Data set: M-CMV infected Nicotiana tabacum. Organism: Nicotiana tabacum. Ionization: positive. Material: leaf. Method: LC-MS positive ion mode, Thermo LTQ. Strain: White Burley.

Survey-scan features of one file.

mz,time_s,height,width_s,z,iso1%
733.9,297,2.8e4,2,-,-
741.7,297,2.6e4,2,-,-
776.4,297,2.2e4,6,1,76
589.2,297,2.2e4,3,-,-
375.3,297,2.2e4,10,-,-
324.3,297,2.1e4,9,-,-
432.3,297,2.0e4,3,-,-
746.8,297,2.0e4,3,1,60
844.6,297,1.8e4,3,-,-
795.9,297,1.7e4,1,-,-
470.4,297,1.6e4,3,-,-
449.6,297,1.4e4,4,-,-
642.6,297,1.3e4,2,-,-
613.4,297,1.3e4,9,-,-
298.2,297,1.3e4,10,-,-
354.3,298,7.0e4,3,-,-
355.5,298,6.0e4,3,-,-
734.3,298,4.2e4,3,-,-
691.4,298,2.7e4,2,-,-
321.3,298,2.7e4,5,-,-
247.2,298,2.2e4,3,-,-
686.1,298,1.9e4,4,-,-
555.5,298,1.7e4,4,1,57
439.4,298,1.5e4,5,-,-
475.4,298,1.4e4,4,-,-
734.8,298,2.7e4,3,-,-
684.7,298,1.4e4,7,-,-
469.4,298,1.4e4,10,-,-
401.4,299,6.0e4,2,1,26
541.7,299,4.0e4,3,-,-
599.5,299,3.8e4,3,1,52
788.5,299,3.2e4,12,-,-
887.0,299,2.7e4,3,-,-
542.5,299,2.6e4,2,-,-
396.2,299,2.6e4,2,-,-
615.4,299,1.6e4,4,-,-
350.4,299,1.4e4,7,-,-
315.5,299,1.4e4,3,-,-
158.1,299,5.7e4,2,-,-
538.2,299,3.7e4,2,1,34
